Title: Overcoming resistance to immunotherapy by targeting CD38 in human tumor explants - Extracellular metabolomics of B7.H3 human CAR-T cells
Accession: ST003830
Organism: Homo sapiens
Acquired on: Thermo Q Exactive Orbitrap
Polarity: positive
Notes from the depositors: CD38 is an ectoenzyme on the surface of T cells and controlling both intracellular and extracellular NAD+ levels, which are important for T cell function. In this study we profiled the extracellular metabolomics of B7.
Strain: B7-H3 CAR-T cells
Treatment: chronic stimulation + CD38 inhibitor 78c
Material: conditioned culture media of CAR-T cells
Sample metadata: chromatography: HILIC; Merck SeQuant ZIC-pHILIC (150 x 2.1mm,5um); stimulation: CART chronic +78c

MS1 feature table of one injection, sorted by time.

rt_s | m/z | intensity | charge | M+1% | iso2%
537 | 453.160 | 9.4e5 | - | - | -
537 | 111.044 | 6.8e5 | - | - | -
537 | 110.075 | 6.7e5 | - | - | -
539 | 266.109 | 8.8e5 | - | - | -
539 | 98.060 | 3.6e5 | - | - | -
540 | 132.106 | 1.7e6 | - | - | -
540 | 803.845 | 8.6e5 | - | - | -
540 | 199.101 | 5.5e5 | - | - | -
540 | 319.118 | 4.7e5 | - | - | -
540 | 155.082 | 4.7e5 | - | - | -
541 | 320.115 | 1.7e6 | - | - | -
541 | 196.097 | 1.6e6 | - | - | -
541 | 132.049 | 8.5e5 | - | - | -
541 | 304.046 | 8.4e5 | - | - | -
541 | 211.119 | 6.8e5 | - | - | -
541 | 149.023 | 6.7e5 | - | - | -
541 | 133.105 | 6.4e5 | - | - | -
541 | 124.039 | 4.2e5 | - | - | -
542 | 500.178 | 2.7e6 | 1 | 19 | -
542 | 296.098 | 1.7e6 | - | - | -
542 | 130.086 | 8.1e5 | - | - | -
542 | 499.182 | 7.7e5 | - | - | -
542 | 134.072 | 7.6e5 | - | - | -
542 | 371.134 | 7.3e5 | - | - | -
542 | 212.103 | 6.5e5 | - | - | -
542 | 292.122 | 6.5e5 | - | - | -
542 | 335.034 | 5.0e5 | - | - | -
542 | 488.178 | 5.0e5 | - | - | -
542 | 378.090 | 4.3e5 | - | - | -
542 | 489.608 | 3.3e5 | - | - | -
543 | 273.108 | 2.7e6 | - | - | -
543 | 174.076 | 1.3e6 | - | - | -
543 | 197.092 | 9.8e5 | - | - | -
543 | 130.063 | 6.8e5 | - | - | -
543 | 188.092 | 5.5e5 | - | - | -
543 | 131.082 | 5.1e5 | - | - | -
543 | 225.087 | 5.1e5 | - | - | -
543 | 280.043 | 4.5e5 | - | - | -
544 | 372.131 | 2.0e6 | - | - | -
544 | 230.096 | 1.1e6 | - | - | -
544 | 318.079 | 8.9e5 | - | - | -
544 | 188.067 | 7.5e5 | - | - | -
544 | 172.097 | 7.0e5 | - | - | -
544 | 376.090 | 6.3e5 | - | - | -
544 | 393.060 | 5.3e5 | - | - | -
544 | 109.076 | 4.6e5 | - | - | -
544 | 367.038 | 4.0e5 | - | - | -
544 | 100.076 | 3.7e5 | - | - | -
545 | 377.086 | 3.2e6 | - | - | -
545 | 275.087 | 1.7e6 | - | - | -
545 | 458.168 | 1.4e6 | - | - | -
545 | 237.108 | 1.2e6 | - | - | -
545 | 758.218 | 1.2e6 | - | - | -
545 | 571.166 | 9.2e5 | - | - | -
545 | 204.087 | 7.6e5 | - | - | -
545 | 170.081 | 7.4e5 | - | - | -
545 | 281.030 | 7.3e5 | - | - | -
545 | 369.088 | 4.8e5 | - | - | -
545 | 97.029 | 4.3e5 | - | - | -
545 | 227.066 | 3.7e5 | - | - | -
545 | 84.064 | 3.2e5 | - | - | -
547 | 313.052 | 3.5e6 | - | - | -
547 | 195.106 | 3.4e6 | 1 | 11 | -
547 | 234.077 | 3.0e6 | 1 | 24 | -
547 | 759.215 | 2.5e6 | 1 | 28 | -
547 | 406.080 | 1.9e6 | - | - | -
547 | 244.079 | 1.8e6 | - | - | -
547 | 148.043 | 1.6e6 | - | - | -
547 | 85.028 | 1.6e6 | - | - | -
547 | 184.108 | 1.5e6 | - | - | -
547 | 282.064 | 1.4e6 | - | - | -
547 | 579.151 | 1.4e6 | 1 | 21 | -
547 | 168.113 | 1.2e6 | - | - | -
547 | 163.060 | 1.1e6 | - | - | -
547 | 155.045 | 8.3e5 | - | - | -
547 | 389.167 | 8.1e5 | - | - | -
547 | 383.116 | 8.0e5 | - | - | -
547 | 578.154 | 7.9e5 | - | - | -
547 | 166.071 | 7.5e5 | - | - | -
547 | 323.000 | 7.4e5 | - | - | -
547 | 469.079 | 7.4e5 | - | - | -
547 | 242.284 | 7.3e5 | - | - | -
547 | 208.082 | 7.3e5 | - | - | -
547 | 345.056 | 7.1e5 | - | - | -
547 | 221.063 | 6.2e5 | - | - | -
547 | 430.109 | 6.0e5 | - | - | -
547 | 555.223 | 5.8e5 | - | - | -
547 | 109.029 | 5.6e5 | - | - | -
547 | 166.090 | 5.5e5 | - | - | -
547 | 119.045 | 5.4e5 | - | - | -
547 | 181.090 | 5.1e5 | - | - | -
547 | 263.074 | 4.7e5 | - | - | -
547 | 198.076 | 4.3e5 | - | - | -
547 | 160.043 | 4.3e5 | - | - | -
547 | 419.080 | 4.3e5 | - | - | -
547 | 250.051 | 4.2e5 | - | - | -
547 | 602.190 | 4.1e5 | - | - | -
547 | 315.088 | 3.8e5 | - | - | -
547 | 405.190 | 3.8e5 | - | - | -
547 | 214.119 | 3.7e5 | - | - | -
547 | 189.037 | 3.7e5 | - | - | -
547 | 449.060 | 3.6e5 | - | - | -
547 | 250.092 | 3.6e5 | - | - | -
547 | 507.089 | 3.3e5 | - | - | -
548 | 284.080 | 2.9e6 | - | - | -
548 | 495.076 | 1.6e6 | - | - | -
548 | 145.049 | 1.5e6 | - | - | -
548 | 127.039 | 1.2e6 | - | - | -
548 | 277.103 | 1.1e6 | - | - | -
548 | 368.136 | 9.8e5 | - | - | -
548 | 166.098 | 9.2e5 | - | - | -
548 | 364.122 | 7.4e5 | - | - | -
548 | 675.139 | 7.1e5 | - | - | -
548 | 301.074 | 6.7e5 | - | - | -
548 | 335.013 | 6.2e5 | - | - | -
548 | 404.156 | 6.1e5 | - | - | -
548 | 382.151 | 5.4e5 | - | - | -
548 | 219.027 | 4.7e5 | - | - | -
548 | 144.077 | 4.6e5 | - | - | -
548 | 333.099 | 4.6e5 | - | - | -
548 | 143.019 | 4.5e5 | - | - | -
548 | 548.200 | 4.5e5 | - | - | -
548 | 683.124 | 4.3e5 | - | - | -
548 | 315.048 | 3.9e5 | - | - | -
548 | 194.093 | 3.9e5 | - | - | -
548 | 228.098 | 3.6e5 | - | - | -
548 | 189.087 | 3.6e5 | - | - | -
548 | 293.098 | 3.3e5 | - | - | -
549 | 302.071 | 2.9e6 | - | - | -
549 | 323.095 | 1.7e6 | - | - | -
549 | 494.079 | 8.9e5 | - | - | -
549 | 173.056 | 6.5e5 | - | - | -
549 | 170.058 | 3.3e5 | - | - | -
550 | 306.030 | 1.4e6 | - | - | -
550 | 175.119 | 1.1e6 | - | - | -
550 | 165.051 | 9.4e5 | - | - | -
550 | 367.150 | 7.2e5 | - | - | -
550 | 184.046 | 6.7e5 | - | - | -
550 | 283.042 | 5.7e5 | - | - | -
550 | 490.121 | 5.1e5 | - | - | -
550 | 487.090 | 4.6e5 | - | - | -
550 | 261.108 | 4.3e5 | - | - | -
550 | 440.175 | 4.2e5 | - | - | -
551 | 950.931 | 4.6e5 | - | - | -
552 | 515.189 | 1.8e6 | - | - | -
552 | 302.134 | 1.7e6 | - | - | -
552 | 160.108 | 9.0e5 | - | - | -
552 | 286.151 | 7.7e5 | - | - | -
552 | 904.574 | 5.7e5 | - | - | -
552 | 176.128 | 5.3e5 | - | - | -
552 | 418.193 | 5.2e5 | - | - | -
552 | 345.077 | 4.6e5 | - | - | -
553 | 357.108 | 3.1e6 | 1 | 17 | -
553 | 95.060 | 1.5e6 | - | - | -
553 | 189.123 | 8.0e5 | - | - | -
553 | 315.127 | 7.9e5 | - | - | -
553 | 230.114 | 5.9e5 | - | - | -
553 | 128.082 | 5.4e5 | - | - | -
553 | 112.112 | 4.7e5 | - | - | -
553 | 349.109 | 4.5e5 | - | - | -
555 | 147.068 | 3.0e6 | - | - | -
555 | 80.050 | 4.8e5 | - | - | -
555 | 311.124 | 3.3e5 | - | - | -
556 | 147.123 | 2.5e6 | - | - | -
556 | 91.736 | 3.5e5 | - | - | -
557 | 130.038 | 1.2e6 | - | - | -
557 | 112.039 | 1.0e6 | - | - | -
557 | 337.097 | 5.7e5 | - | - | -
557 | 461.184 | 3.9e5 | - | - | -
557 | 82.065 | 3.6e5 | - | - | -
558 | 191.041 | 2.4e6 | - | - | -
558 | 315.115 | 1.6e6 | - | - | -
558 | 210.072 | 7.0e5 | - | - | -
558 | 186.076 | 6.6e5 | - | - | -
558 | 331.111 | 6.0e5 | - | - | -
558 | 107.060 | 3.8e5 | - | - | -
559 | 140.071 | 1.6e6 | - | - | -
559 | 112.076 | 5.7e5 | - | - | -
559 | 337.109 | 4.8e5 | - | - | -
559 | 225.054 | 4.6e5 | - | - | -
559 | 103.058 | 3.9e5 | - | - | -
559 | 75.031 | 3.2e5 | - | - | -
560 | 317.095 | 1.4e6 | - | - | -
560 | 358.164 | 1.1e6 | - | - | -
560 | 293.145 | 1.1e6 | - | - | -
561 | 147.125 | 2.6e6 | - | - | -
561 | 147.065 | 1.6e6 | - | - | -
561 | 147.090 | 1.4e6 | - | - | -
561 | 130.040 | 1.3e6 | - | - | -
561 | 130.061 | 1.3e6 | - | - | -
561 | 147.061 | 1.3e6 | - | - | -
561 | 157.097 | 1.1e6 | - | - | -
561 | 147.096 | 9.8e5 | - | - | -
561 | 855.808 | 8.0e5 | - | - | -
561 | 82.065 | 3.4e5 | - | - | -
563 | 172.080 | 1.9e6 | - | - | -
563 | 728.854 | 6.9e5 | - | - | -
564 | 190.119 | 3.3e6 | - | - | -
564 | 130.089 | 2.3e6 | - | - | -
564 | 147.087 | 2.3e6 | - | - | -
